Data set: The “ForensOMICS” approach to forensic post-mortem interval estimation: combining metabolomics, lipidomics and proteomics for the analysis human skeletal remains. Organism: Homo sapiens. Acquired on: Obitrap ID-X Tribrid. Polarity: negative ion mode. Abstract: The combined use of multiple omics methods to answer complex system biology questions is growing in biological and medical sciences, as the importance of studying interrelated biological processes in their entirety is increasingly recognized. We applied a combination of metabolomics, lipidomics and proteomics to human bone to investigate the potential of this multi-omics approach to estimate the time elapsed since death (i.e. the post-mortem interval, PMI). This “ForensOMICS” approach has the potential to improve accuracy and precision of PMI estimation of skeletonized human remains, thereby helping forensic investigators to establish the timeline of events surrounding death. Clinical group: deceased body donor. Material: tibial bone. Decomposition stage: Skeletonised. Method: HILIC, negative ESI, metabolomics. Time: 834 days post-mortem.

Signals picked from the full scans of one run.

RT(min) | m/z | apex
2.37 | 421.297 | 6.4e4
2.37 | 674.126 | 5.0e4
2.37 | 427.088 | 4.5e4
2.38 | 562.412 | 6.8e4
2.38 | 647.107 | 3.4e4
2.38 | 402.299 | 3.0e4
2.38 | 563.347 | 2.9e4
2.38 | 847.110 | 2.8e4
2.39 | 653.403 | 7.4e4
2.39 | 497.419 | 5.9e4
2.39 | 755.507 | 5.2e4
2.39 | 753.491 | 5.0e4
2.39 | 694.454 | 4.1e4
2.39 | 684.338 | 3.9e4
2.40 | 691.395 | 1.1e5
2.40 | 782.524 | 3.0e4
2.41 | 655.418 | 1.2e5
2.41 | 718.414 | 8.8e4
2.41 | 611.486 | 7.5e4
2.41 | 620.498 | 6.7e4
2.41 | 394.331 | 6.5e4
2.41 | 879.510 | 3.8e4
2.41 | 457.315 | 3.3e4
2.41 | 877.497 | 3.0e4
2.41 | 608.318 | 3.0e4
2.42 | 657.136 | 1.0e5
2.42 | 773.375 | 4.3e4
2.42 | 815.401 | 3.5e4
2.42 | 560.347 | 3.5e4
2.42 | 750.123 | 3.2e4
2.42 | 573.450 | 3.1e4
2.42 | 769.412 | 3.0e4
2.43 | 733.134 | 9.9e4
2.43 | 750.480 | 8.3e4
2.43 | 443.347 | 3.7e4
2.43 | 823.576 | 3.5e4
2.44 | 765.534 | 1.6e5
2.44 | 566.344 | 8.5e4
2.44 | 660.398 | 6.4e4
2.44 | 453.356 | 5.7e4
2.44 | 618.351 | 4.3e4
2.44 | 737.505 | 3.7e4
2.44 | 472.337 | 3.7e4
2.44 | 770.526 | 3.5e4
2.44 | 847.577 | 3.3e4
2.44 | 469.911 | 3.0e4
2.44 | 838.595 | 3.0e4
2.45 | 493.067 | 1.3e5
2.45 | 730.436 | 1.0e5
2.45 | 442.892 | 5.0e4
2.45 | 684.423 | 3.2e4
2.46 | 421.069 | 1.4e5
2.46 | 527.287 | 5.9e4
2.46 | 772.483 | 5.8e4
2.46 | 469.276 | 5.6e4
2.46 | 374.905 | 4.5e4
2.46 | 625.260 | 4.0e4
2.46 | 607.455 | 3.7e4
2.46 | 370.159 | 3.5e4
2.46 | 796.541 | 3.2e4
2.46 | 765.575 | 2.8e4
2.47 | 505.088 | 7.0e4
2.47 | 576.428 | 5.5e4
2.47 | 683.471 | 4.2e4
2.47 | 731.329 | 3.7e4
2.47 | 837.592 | 3.5e4
2.47 | 368.888 | 3.1e4
2.47 | 699.502 | 2.9e4
2.47 | 651.470 | 2.9e4
2.47 | 738.480 | 2.7e4
2.48 | 479.328 | 1.3e5
2.48 | 482.086 | 9.3e4
2.48 | 505.210 | 9.1e4
2.48 | 769.521 | 9.0e4
2.48 | 653.447 | 7.5e4
2.48 | 767.506 | 6.5e4
2.48 | 893.526 | 6.4e4
2.48 | 494.150 | 5.1e4
2.48 | 726.384 | 4.6e4
2.48 | 570.338 | 4.6e4
2.48 | 821.561 | 4.4e4
2.48 | 641.425 | 4.3e4
2.48 | 709.450 | 3.0e4
2.48 | 471.331 | 3.0e4
2.48 | 794.527 | 2.8e4
2.48 | 489.324 | 2.7e4
2.48 | 463.285 | 2.7e4
2.49 | 422.326 | 5.4e4
2.49 | 425.362 | 5.4e4
2.49 | 606.439 | 4.5e4
2.49 | 465.302 | 4.1e4
2.49 | 891.514 | 4.0e4
2.49 | 771.522 | 3.5e4
2.49 | 546.417 | 3.4e4
2.49 | 441.193 | 3.0e4
2.49 | 377.243 | 2.8e4
2.50 | 510.879 | 4.1e4
2.52 | 579.224 | 6.1e4
2.52 | 697.487 | 4.5e4
2.52 | 425.315 | 3.7e4
2.53 | 353.141 | 1.5e5
2.53 | 577.227 | 5.1e4
2.53 | 701.162 | 5.1e4
2.53 | 851.607 | 3.5e4
2.53 | 485.346 | 3.2e4
2.53 | 806.622 | 3.0e4
2.54 | 416.315 | 1.2e5
2.54 | 499.435 | 8.6e4
2.54 | 648.493 | 5.3e4
2.54 | 531.356 | 4.0e4
2.54 | 642.376 | 3.8e4
2.54 | 686.427 | 3.6e4
2.54 | 791.507 | 3.6e4
2.54 | 452.311 | 3.1e4
2.54 | 530.349 | 2.9e4
2.54 | 612.389 | 2.8e4
2.55 | 374.210 | 6.5e4
2.55 | 607.455 | 5.7e4
2.55 | 498.216 | 5.0e4
2.55 | 553.034 | 4.9e4
2.55 | 524.333 | 4.2e4
2.55 | 585.489 | 3.9e4
2.55 | 384.238 | 3.8e4
2.56 | 552.349 | 3.7e4
2.57 | 401.229 | 7.8e4
2.57 | 465.226 | 4.9e4
2.57 | 433.330 | 4.8e4
2.57 | 525.362 | 4.1e4
2.57 | 542.353 | 3.7e4
2.57 | 484.360 | 3.1e4
2.57 | 499.362 | 8.5e4
2.57 | 381.335 | 3.7e4
2.57 | 523.435 | 3.3e4
2.58 | 406.344 | 3.3e4
2.58 | 761.147 | 3.3e4
2.58 | 506.289 | 3.1e4
2.59 | 793.566 | 1.5e5
2.59 | 783.537 | 6.5e4
2.59 | 355.284 | 4.0e4
2.59 | 685.391 | 3.1e4
2.60 | 617.404 | 5.4e4
2.60 | 521.081 | 4.6e4
2.60 | 511.308 | 3.7e4
2.60 | 403.117 | 3.4e4
2.60 | 464.344 | 3.4e4
2.60 | 646.476 | 3.0e4
2.61 | 556.878 | 2.7e4
2.62 | 571.109 | 5.7e4
2.62 | 526.349 | 4.6e4
2.62 | 353.181 | 4.0e4
2.63 | 372.274 | 4.9e4
2.63 | 784.542 | 3.5e4
2.63 | 552.461 | 2.8e4
2.63 | 446.261 | 2.7e4
2.64 | 463.341 | 9.5e4
2.64 | 379.156 | 4.2e4
2.64 | 485.067 | 4.2e4
2.65 | 503.375 | 1.4e5
2.65 | 792.554 | 6.9e4
2.65 | 905.527 | 3.8e4
2.65 | 810.556 | 2.7e4
2.66 | 907.541 | 3.5e4
2.66 | 731.329 | 3.3e4
2.66 | 643.418 | 2.8e4
2.66 | 395.276 | 2.8e4
2.68 | 781.522 | 5.7e4
2.68 | 641.461 | 4.4e4
2.68 | 409.200 | 3.0e4
2.69 | 921.558 | 7.3e4
2.69 | 795.445 | 3.4e4
2.69 | 755.506 | 3.2e4
2.70 | 797.551 | 1.0e5
2.70 | 731.155 | 7.6e4
2.70 | 765.535 | 7.6e4
2.70 | 778.454 | 6.6e4
2.70 | 412.121 | 5.3e4
2.70 | 523.069 | 5.2e4
2.70 | 439.139 | 4.5e4
2.70 | 824.572 | 4.4e4
2.70 | 734.485 | 3.7e4
2.70 | 875.567 | 3.4e4
2.70 | 521.072 | 3.4e4
2.70 | 921.129 | 3.0e4
2.70 | 748.144 | 3.0e4
2.70 | 605.335 | 3.0e4
2.70 | 845.131 | 2.9e4
2.70 | 892.430 | 2.9e4
2.71 | 559.344 | 7.6e4
2.71 | 697.487 | 7.5e4
2.71 | 530.368 | 5.7e4
2.71 | 508.874 | 3.2e4
2.71 | 488.321 | 3.1e4
2.71 | 809.151 | 3.1e4
2.72 | 808.542 | 2.9e4
2.73 | 795.538 | 7.8e4
2.73 | 772.374 | 6.4e4
2.73 | 730.327 | 5.5e4
2.73 | 919.543 | 5.0e4
2.73 | 491.228 | 4.5e4
2.73 | 404.326 | 3.7e4
